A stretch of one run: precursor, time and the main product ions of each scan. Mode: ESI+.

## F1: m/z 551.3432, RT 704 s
{481.2634 1.000; 549.3422 0.346; 482.2665 0.321; 549.5872 0.299; 464.5192 0.291; 549.3017 0.291; 274.1445 0.273; 254.2832 0.269; 226.9477 0.252; 548.5731 0.244; 467.1499 0.235; 393.2111 0.231; 465.2595 0.222; 209.0451 0.197}

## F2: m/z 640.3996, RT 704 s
{640.4074 1.000; 226.9488 0.193; 301.1739 0.175; 169.0895 0.170; 334.9778 0.170; 265.9595 0.164; 559.3705 0.158; 569.3160 0.158; 638.6164 0.155; 621.4045 0.152; 368.9810 0.149; 637.3153 0.149; 227.9594 0.147; 275.1076 0.141}

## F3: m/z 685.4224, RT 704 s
{683.4326 1.000; 226.9512 0.142; 523.6068 0.069; 683.6516 0.061; 480.9598 0.056; 664.4552 0.054; 613.3533 0.053; 683.8652 0.049; 682.4236 0.048; 330.1539 0.046; 439.2854 0.045; 129.9908 0.045; 252.1620 0.045; 257.8351 0.045}

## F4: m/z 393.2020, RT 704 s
{226.9549 1.000; 284.3008 0.976; 158.9622 0.878; 391.1965 0.756; 245.0916 0.610; 129.9930 0.597; 259.0894 0.549; 391.2743 0.549; 116.9063 0.537; 264.9268 0.537; 256.9689 0.500; 184.8822 0.464; 230.0767 0.464; 390.2575 0.464}

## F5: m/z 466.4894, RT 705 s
{463.7766 1.000; 158.9633 0.454; 129.9862 0.362; 242.2475 0.285; 226.9530 0.281; 464.2843 0.273; 131.0139 0.233; 421.2574 0.221; 435.2234 0.221; 393.2267 0.217; 216.0597 0.205; 314.7971 0.205; 463.2916 0.197; 301.1608 0.193}

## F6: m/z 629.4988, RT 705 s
{226.9489 1.000; 627.3583 0.664; 615.6524 0.517; 627.3449 0.500; 252.8800 0.491; 627.5762 0.474; 262.1772 0.457; 389.2073 0.405; 360.8938 0.397; 200.9482 0.379; 465.2845 0.371; 77.9774 0.362; 626.4323 0.362; 593.8193 0.354}

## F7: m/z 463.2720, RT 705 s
{226.9476 1.000; 393.2115 0.675; 158.9626 0.544; 227.9481 0.469; 419.3421 0.406; 242.2520 0.381; 431.2754 0.344; 342.1848 0.338; 461.2969 0.338; 219.1011 0.331; 265.9710 0.319; 291.8167 0.319; 394.2016 0.312; 401.2554 0.306}

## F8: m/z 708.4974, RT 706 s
{495.2654 1.000; 663.4531 0.966; 551.3273 0.617; 664.4548 0.409; 439.2014 0.334; 496.2693 0.332; 552.3310 0.273; 607.3918 0.235; 440.2080 0.115; 608.3981 0.085; 663.5197 0.078; 307.1046 0.075; 383.1400 0.068; 497.2663 0.067}

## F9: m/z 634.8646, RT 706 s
{226.9516 1.000; 362.9266 0.517; 430.9134 0.452; 158.9637 0.448; 294.9397 0.267; 569.3155 0.248; 265.9645 0.169; 498.9017 0.163; 325.0550 0.128; 632.5197 0.122; 296.9595 0.120; 566.8940 0.116; 149.1231 0.114; 292.9719 0.114}

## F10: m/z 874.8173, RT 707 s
{217.1046 1.000; 226.9503 0.301; 362.9270 0.228; 265.9684 0.202; 430.9205 0.167; 498.8955 0.150; 634.8708 0.148; 566.8849 0.146; 218.1057 0.128; 741.8636 0.119; 809.6067 0.111; 215.0924 0.109; 472.9101 0.105; 431.9108 0.104}

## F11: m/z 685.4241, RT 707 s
{683.4367 1.000; 665.4563 0.247; 226.9517 0.160}

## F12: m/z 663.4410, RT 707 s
{495.2647 1.000; 439.2022 0.820; 607.3914 0.729; 496.2702 0.553; 440.2040 0.479; 383.1409 0.340; 608.3906 0.336; 226.9512 0.327; 551.3248 0.313; 430.9130 0.169; 251.0476 0.160; 362.9259 0.149; 211.8124 0.107; 497.2755 0.103}

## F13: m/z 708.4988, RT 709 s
{663.4540 1.000; 495.2658 0.545; 664.4567 0.467; 551.3275 0.294; 496.2669 0.146; 607.3901 0.143; 439.2025 0.130; 665.4608 0.112; 552.3320 0.092; 608.3938 0.062; 440.2042 0.042; 497.2717 0.029; 553.3322 0.020; 666.4619 0.020}

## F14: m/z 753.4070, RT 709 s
{685.4334 1.000; 686.4376 0.741; 94.0658 0.318; 751.0066 0.133; 687.4357 0.126; 750.5012 0.097; 750.6105 0.080; 750.7592 0.077; 751.2573 0.077; 751.5093 0.075; 158.9675 0.072; 739.7401 0.068; 419.2515 0.060; 226.9558 0.057}

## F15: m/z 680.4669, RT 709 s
{663.4534 1.000; 495.2661 0.894; 664.4575 0.410; 496.2705 0.366; 551.3264 0.309; 439.1987 0.304; 665.4606 0.125; 607.3880 0.124; 552.3315 0.084; 677.4868 0.074; 440.2049 0.070; 497.2709 0.063; 226.9541 0.060; 608.3935 0.051}

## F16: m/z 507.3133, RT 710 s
{437.2404 1.000; 301.2103 0.861; 505.5161 0.779; 504.5112 0.656; 438.2413 0.639; 256.2938 0.525; 186.0885 0.451; 155.0629 0.426; 504.4612 0.410; 466.4873 0.393; 284.3346 0.385; 133.9830 0.369; 302.1769 0.369; 331.1709 0.369}

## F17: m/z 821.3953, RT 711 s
{685.4318 1.000; 686.4322 0.323; 163.1276 0.170; 226.9538 0.148; 687.4410 0.135; 158.9583 0.134; 129.9862 0.099; 265.9613 0.090; 362.9266 0.083; 164.1423 0.082; 239.1826 0.077; 776.0046 0.074; 345.8876 0.073; 801.5175 0.073}

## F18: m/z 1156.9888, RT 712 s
{494.5666 1.000; 495.5678 0.949; 226.9524 0.212; 430.9186 0.137; 362.9203 0.108; 401.9402 0.095; 158.9608 0.091; 685.4310 0.091; 430.9862 0.077; 1026.3640 0.077; 215.1479 0.072; 566.8718 0.070; 311.0055 0.069; 379.9223 0.068}

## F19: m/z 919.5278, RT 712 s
{257.1001 1.000; 226.9515 0.290; 261.1298 0.177; 789.9979 0.154; 258.1010 0.134; 259.0786 0.116; 265.9596 0.103; 362.9241 0.102; 685.4462 0.101; 677.9733 0.092; 259.1070 0.090; 870.6074 0.073; 304.9734 0.069; 686.4528 0.065}

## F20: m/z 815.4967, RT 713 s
{150.1276 1.000; 812.5402 0.487; 813.5471 0.305; 812.8007 0.299; 813.0379 0.203; 485.2975 0.201; 226.9648 0.159; 567.3157 0.159; 295.0111 0.144; 779.2645 0.138; 153.1037 0.133; 779.5090 0.133; 776.5334 0.131; 178.1095 0.127}

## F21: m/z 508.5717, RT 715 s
{437.2332 1.000; 506.5639 0.990; 228.1015 0.742; 441.2900 0.732; 226.9501 0.629; 161.1388 0.598; 260.1124 0.567; 397.3699 0.567; 504.5196 0.567; 439.2390 0.526; 402.0892 0.516; 506.3093 0.495; 230.1009 0.485; 232.0887 0.485}

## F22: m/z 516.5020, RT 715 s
{514.5385 1.000; 503.2864 0.791; 513.2972 0.686; 447.1377 0.651; 343.1281 0.605; 447.2345 0.605; 333.1230 0.593; 321.8602 0.570; 170.1833 0.546; 226.9572 0.546; 282.3077 0.546; 321.2356 0.535; 350.1948 0.535; 503.3222 0.523}

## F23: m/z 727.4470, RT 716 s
{685.4333 1.000; 686.4358 0.558; 687.4410 0.142; 226.9516 0.074; 688.4482 0.072; 158.9640 0.070; 725.4816 0.056; 684.2666 0.048; 592.8567 0.044; 685.5724 0.041; 658.5655 0.040; 724.9950 0.039; 420.8806 0.038; 725.4301 0.038}

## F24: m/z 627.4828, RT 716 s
{625.3812 1.000; 625.3416 0.711; 158.9618 0.677; 226.9516 0.611; 341.3536 0.603; 373.1409 0.454; 556.8533 0.454; 624.5818 0.429; 625.6318 0.429; 329.3302 0.421; 428.3462 0.421; 596.3494 0.421; 623.3763 0.413; 282.3112 0.388}

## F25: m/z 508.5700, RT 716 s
{133.0838 1.000; 441.3037 0.835; 304.8949 0.763; 228.1059 0.722; 265.9633 0.711; 437.2356 0.639; 122.0952 0.608; 438.2393 0.598; 381.1922 0.577; 411.7248 0.567; 422.2051 0.546; 506.3857 0.536; 397.2312 0.515; 506.8606 0.515}

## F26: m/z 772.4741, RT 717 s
{226.9501 1.000; 430.9153 0.468; 158.9640 0.369; 498.9035 0.314; 362.9295 0.294; 566.8906 0.228; 227.9572 0.173; 108.0831 0.158; 769.4373 0.109; 511.3244 0.102; 569.3755 0.094; 444.0416 0.088; 591.8766 0.088; 510.8339 0.087}

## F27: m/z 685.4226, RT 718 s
{683.4316 1.000; 683.5676 0.182; 226.9526 0.119; 430.9155 0.101; 171.1765 0.083; 597.3289 0.076; 122.0968 0.061; 682.5311 0.057; 440.9516 0.054; 265.9590 0.053; 263.1677 0.053; 219.2191 0.052; 469.9291 0.052; 648.9411 0.052}

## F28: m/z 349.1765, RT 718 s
{191.0628 1.000; 72.9809 0.980; 268.2971 0.959; 347.1269 0.857; 304.2757 0.816; 347.1695 0.776; 108.0779 0.734}

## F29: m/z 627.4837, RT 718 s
{624.3705 1.000; 625.3832 0.777; 595.3193 0.589; 172.0110 0.536; 624.6509 0.527; 520.5822 0.500; 565.3599 0.500; 355.0010 0.482; 149.1378 0.465; 521.6101 0.465; 422.8914 0.455; 109.0858 0.446; 506.5692 0.446; 124.0913 0.437}

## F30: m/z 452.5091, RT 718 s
{413.2596 1.000; 171.0075 0.640; 173.0907 0.640; 386.1509 0.629; 280.8983 0.584; 183.0898 0.562; 215.2560 0.562; 289.1303 0.550; 381.2581 0.550; 450.2405 0.550; 285.0095 0.528; 450.7307 0.528; 380.3415 0.506; 216.9178 0.472}

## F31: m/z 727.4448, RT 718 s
{685.4349 1.000; 686.4355 0.230; 714.2269 0.151; 659.5696 0.117; 657.3624 0.096; 259.1760 0.091; 658.5773 0.074; 320.8611 0.070; 138.0286 0.069; 253.1619 0.067; 666.7977 0.067; 714.4609 0.067; 226.9497 0.066; 391.1930 0.064}

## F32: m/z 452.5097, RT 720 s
{452.5155 1.000; 450.7726 0.107; 419.2475 0.093; 450.3122 0.088; 231.0891 0.081; 217.1992 0.076; 449.2358 0.076; 422.3446 0.071; 450.1812 0.069; 381.9888 0.067; 243.2815 0.065; 282.2841 0.065; 242.2799 0.064; 385.1618 0.064}

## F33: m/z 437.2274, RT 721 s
{435.2953 1.000; 435.1800 0.986; 226.9520 0.959; 184.8890 0.917; 187.9257 0.875; 388.8581 0.722; 129.9931 0.681; 268.3068 0.681; 130.9866 0.639; 352.9302 0.584; 435.1566 0.584; 435.2329 0.584; 377.2078 0.569; 194.0372 0.556}

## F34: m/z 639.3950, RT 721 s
{362.9245 1.000; 569.3123 0.713; 437.1482 0.581; 637.4080 0.535; 591.3245 0.512; 619.5781 0.512; 336.3452 0.481; 158.9644 0.465; 491.1619 0.427; 430.9272 0.411; 198.0864 0.395; 555.3107 0.395; 500.2148 0.388; 637.3069 0.388}

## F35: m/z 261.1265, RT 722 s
{259.0768 1.000; 259.1140 0.918; 219.1013 0.327; 259.2851 0.251; 214.1042 0.239}

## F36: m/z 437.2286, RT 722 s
{437.2351 1.000; 434.2820 0.119; 143.0376 0.065; 301.1709 0.065; 435.2214 0.057; 375.2584 0.051; 371.1597 0.048; 77.9511 0.047; 320.8559 0.047; 395.1475 0.047; 358.1958 0.044; 374.2644 0.044; 406.2107 0.044; 304.9597 0.042}

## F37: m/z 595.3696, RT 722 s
{595.3783 1.000; 226.9523 0.201; 525.2884 0.169; 592.6364 0.164; 492.5468 0.156; 558.5573 0.127; 362.9289 0.108; 526.2925 0.092; 158.9660 0.090; 141.0498 0.084; 332.1744 0.084; 184.8893 0.080; 320.8471 0.080; 537.2393 0.079}

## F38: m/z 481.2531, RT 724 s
{478.5359 1.000; 441.2953 0.692; 442.2971 0.629; 226.9496 0.559; 393.2148 0.517; 324.9095 0.391; 324.0741 0.370; 216.9265 0.364; 315.1539 0.357; 161.0201 0.350; 377.2502 0.350; 156.0061 0.343; 467.7779 0.322; 479.2809 0.322}

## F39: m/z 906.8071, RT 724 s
{226.9518 1.000; 634.8746 0.408; 903.5682 0.308; 362.9262 0.257; 129.9848 0.221; 702.8558 0.210; 770.8423 0.203; 158.9652 0.165; 294.9397 0.159; 566.8915 0.158; 838.8399 0.158; 903.6879 0.147; 904.5795 0.145; 498.9040 0.129}

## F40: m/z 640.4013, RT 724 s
{108.0854 1.000; 301.1744 0.726; 265.9564 0.615; 228.1336 0.605; 569.3111 0.572; 432.1646 0.561; 199.1017 0.550; 437.1480 0.550; 441.0563 0.528; 226.9532 0.495; 539.4092 0.495; 367.0259 0.484; 562.3821 0.484; 364.9377 0.473}

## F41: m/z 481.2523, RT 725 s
{441.2910 1.000; 478.5329 0.816; 479.2438 0.476; 286.3110 0.435; 340.3499 0.388; 285.2949 0.354; 478.7884 0.354; 271.1438 0.313; 282.2773 0.313; 323.0536 0.313; 464.5107 0.313; 465.4861 0.306; 478.3144 0.299; 479.3155 0.299}

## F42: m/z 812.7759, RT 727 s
{226.9526 1.000; 265.9608 0.785; 430.9171 0.481; 537.9174 0.453; 657.3848 0.425; 494.5699 0.398; 778.2542 0.381; 809.5417 0.365; 800.9150 0.354; 273.1864 0.332; 404.9239 0.332; 489.3112 0.321; 113.0628 0.298; 329.7167 0.298}

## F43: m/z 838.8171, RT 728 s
{226.9518 1.000; 566.8886 0.500; 702.8660 0.391; 838.8145 0.298; 362.9289 0.239; 430.9148 0.227; 634.8695 0.182; 837.0761 0.165; 158.9661 0.162; 294.9348 0.115; 498.9061 0.109; 703.8771 0.101; 771.4785 0.099; 471.0556 0.089}

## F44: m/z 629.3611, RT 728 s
{627.3713 1.000; 362.9160 0.402; 627.3210 0.386; 320.8721 0.332; 490.3157 0.326; 612.3832 0.321; 627.4887 0.321; 277.7517 0.288; 430.9189 0.283; 263.1258 0.272; 389.2470 0.266; 417.1746 0.266; 185.8905 0.261; 346.1989 0.261}

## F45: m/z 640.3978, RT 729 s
{640.4070 1.000; 265.9634 0.513; 108.0843 0.389; 226.9496 0.333; 122.0967 0.325; 570.3116 0.308; 638.6857 0.291; 569.3197 0.282; 577.3821 0.252; 613.4771 0.252; 594.9166 0.248; 505.8037 0.235; 542.9935 0.218; 262.1034 0.214}

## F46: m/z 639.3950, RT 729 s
{431.9247 1.000; 226.9493 0.854; 158.9628 0.842; 569.3120 0.752; 294.9431 0.742; 608.3163 0.697; 510.5997 0.685; 637.7011 0.652; 301.0170 0.595; 184.9798 0.562; 603.7939 0.562; 637.4302 0.562; 637.5441 0.562; 635.9410 0.528}

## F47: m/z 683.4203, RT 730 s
{226.9524 1.000; 681.4190 0.699; 613.3305 0.587; 90.9798 0.436; 150.1262 0.428; 522.5600 0.413; 538.0142 0.413; 626.0270 0.406; 156.0981 0.399; 604.3907 0.391; 221.1268 0.384; 237.1524 0.384; 680.4968 0.384; 265.9594 0.376}

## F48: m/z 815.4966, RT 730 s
{812.7929 1.000; 813.3045 0.790; 813.0455 0.697; 813.5493 0.449; 430.9126 0.323; 764.8422 0.323; 226.9516 0.309; 813.8426 0.276; 612.9197 0.266; 677.4474 0.266; 798.5396 0.266; 802.2841 0.262; 813.7874 0.262; 330.2227 0.257}

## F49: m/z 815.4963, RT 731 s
{812.7990 1.000; 813.0491 0.980; 226.9467 0.966; 812.5393 0.738; 802.3065 0.607; 813.6595 0.524; 813.5454 0.518; 415.2739 0.504; 813.2928 0.490; 787.5316 0.455; 738.5035 0.407; 270.9735 0.393; 599.4100 0.386; 801.5339 0.386}

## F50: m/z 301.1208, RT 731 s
{265.0856 1.000; 258.0780 0.964; 281.2552 0.909; 283.1720 0.873; 122.0995 0.836; 255.1290 0.836; 184.8850 0.800; 197.0429 0.727; 299.1805 0.673; 252.9338 0.655; 299.2173 0.618}

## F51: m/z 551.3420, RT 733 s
{481.2612 1.000; 549.3573 0.524; 226.9497 0.395; 242.2953 0.309; 537.3033 0.290; 427.2425 0.276; 549.4713 0.257; 539.3582 0.252; 474.4868 0.247; 349.2008 0.238; 418.9076 0.238; 209.0522 0.228; 232.1250 0.228; 549.5651 0.228}

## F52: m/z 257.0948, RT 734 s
{257.0987 1.000; 189.0853 0.171; 174.1158 0.104; 233.9935 0.098; 255.2432 0.092; 120.9847 0.086; 119.9994 0.084; 255.0842 0.082; 255.1542 0.073; 189.1580 0.071; 239.1438 0.051}

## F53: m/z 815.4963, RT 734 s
{813.0356 1.000; 812.5289 0.970; 812.7924 0.584; 813.7933 0.578; 813.4579 0.458; 336.9327 0.452; 776.4996 0.416; 813.2975 0.397; 533.3427 0.391; 446.9099 0.373; 758.2450 0.373; 445.9805 0.343; 745.9911 0.343; 801.7761 0.337}

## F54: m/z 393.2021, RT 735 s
{226.9497 1.000; 391.1871 0.293; 362.6918 0.229; 158.9640 0.221; 191.0928 0.213; 120.9869 0.205; 356.7577 0.185; 374.2638 0.177; 391.2653 0.173; 258.0715 0.165; 355.1506 0.165; 362.1903 0.161; 265.9579 0.157; 201.0835 0.153}

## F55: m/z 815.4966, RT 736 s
{226.9515 1.000; 812.7884 0.563; 813.0374 0.557; 402.2725 0.387; 679.5983 0.375; 294.9357 0.364; 581.7270 0.347; 724.2394 0.341; 776.2848 0.341; 496.3136 0.335; 807.2689 0.324; 467.5365 0.318; 547.3617 0.318; 813.2930 0.318}

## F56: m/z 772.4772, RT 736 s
{226.9514 1.000; 772.4874 0.683; 498.8987 0.418; 158.9648 0.391; 430.9161 0.331; 566.8836 0.265; 634.8838 0.263; 294.9485 0.141; 703.8848 0.140; 301.1998 0.136; 702.8652 0.136; 227.9539 0.130; 469.9388 0.128; 362.9227 0.117}

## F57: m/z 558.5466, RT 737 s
{396.2084 1.000; 372.2263 0.836; 289.9059 0.776; 301.1864 0.761; 442.1897 0.702; 555.3367 0.687; 330.8411 0.672; 294.9225 0.642; 411.2807 0.642; 556.4409 0.642; 199.1018 0.627; 262.8611 0.612; 469.3217 0.612; 556.8467 0.612}

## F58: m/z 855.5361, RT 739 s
{226.9538 1.000; 430.9090 0.490; 270.9737 0.373; 838.2798 0.338; 718.8035 0.304; 790.4168 0.299; 514.8272 0.279; 812.5434 0.279; 838.0724 0.265; 362.9305 0.260; 158.9584 0.250; 247.1589 0.250; 317.2123 0.235; 441.2963 0.235}

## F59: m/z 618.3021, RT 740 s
{315.0574 1.000; 577.2857 0.641; 521.2241 0.546; 333.0676 0.485; 317.0542 0.415; 523.2233 0.368; 579.2856 0.321; 522.2291 0.313; 578.2877 0.303; 335.0640 0.162; 316.0594 0.125; 580.2871 0.102; 299.0235 0.086; 334.0674 0.069}

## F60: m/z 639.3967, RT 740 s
{639.4057 1.000; 569.3113 0.150; 637.3699 0.103; 226.9493 0.099; 363.9308 0.093; 401.9374 0.076; 265.9655 0.070; 134.9985 0.068; 460.2408 0.062; 284.8178 0.061; 333.9474 0.060; 625.4044 0.059; 283.2605 0.058; 271.1537 0.056}

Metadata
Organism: Cyanobacteria
MS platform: maXis
Study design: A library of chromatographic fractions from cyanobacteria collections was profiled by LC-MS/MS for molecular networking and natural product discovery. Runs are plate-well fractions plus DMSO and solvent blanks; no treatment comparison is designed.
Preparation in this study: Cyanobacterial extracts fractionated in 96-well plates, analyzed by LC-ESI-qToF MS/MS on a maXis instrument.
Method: LC-ESI-qToF MS/MS, maXis
Data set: Cyanobacteria
